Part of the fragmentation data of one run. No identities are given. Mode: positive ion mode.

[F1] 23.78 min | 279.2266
219.136 | 9999; 149.099 | 5366
201.135 | 2517; 204.925 | 1427
205.166 | 885; 215.154 | 754
252.117 | 492; 176.211 | 458

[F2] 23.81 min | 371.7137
353.376 | 9999; 293.353 | 5014
275.342 | 4726; 335.379 | 3244
317.379 | 1983; 147.170 | 1313
181.158 | 673; 223.255 | 478
255.211 | 415; 167.193 | 414

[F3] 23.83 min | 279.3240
219.121 | 9999; 149.113 | 5732
205.133 | 1698; 111.085 | 572
201.134 | 467

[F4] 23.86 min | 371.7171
353.361 | 9999; 335.355 | 3235
275.343 | 2915; 317.357 | 2350
299.358 | 1476; 129.169 | 1068
259.261 | 1050; 147.170 | 709
273.221 | 527; 355.239 | 521

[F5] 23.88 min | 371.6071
353.378 | 9999; 293.334 | 4904
317.377 | 3357; 335.392 | 3222
129.172 | 1606; 299.317 | 1233
259.271 | 978; 147.154 | 956
241.271 | 666

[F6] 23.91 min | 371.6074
353.369 | 9999; 335.348 | 5375
275.310 | 3725; 317.370 | 2284
147.186 | 1869; 355.130 | 1313
219.241 | 659; 191.230 | 636
181.033 | 460; 259.293 | 448

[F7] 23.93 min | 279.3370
219.150 | 9999; 149.153 | 6415
205.142 | 3657; 201.105 | 1405
243.211 | 529; 261.118 | 400

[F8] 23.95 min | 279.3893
219.143 | 9999; 149.098 | 7753
205.174 | 2873; 201.125 | 1993
243.273 | 849; 261.148 | 431

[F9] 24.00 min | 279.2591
219.143 | 9999; 149.101 | 4960
205.125 | 3361; 201.088 | 1055

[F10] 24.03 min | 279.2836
219.111 | 9999; 149.116 | 3838
205.120 | 3520; 201.147 | 1053

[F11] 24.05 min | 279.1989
219.150 | 9999; 149.144 | 7250
205.073 | 3977; 201.146 | 1791
173.117 | 517; 191.107 | 412

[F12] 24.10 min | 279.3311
219.112 | 9999; 149.122 | 6259
205.159 | 4143; 201.177 | 1018

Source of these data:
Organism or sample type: Tithonia diversifolia
Study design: Plant-insect interaction between Tithonia diversifolia and the butterfly Chlosyne lacinia was profiled by untargeted LC-MS/MS. Extracts of plant leaves and of insect feces, larvae, pupae, butterflies and eggs were compared to follow how plant metabolites are processed.
Method: positive mode, ion trap
Material: leaves
Extract: methanol:water 7:3
Dataset: C.lacinia e T. diversifolia
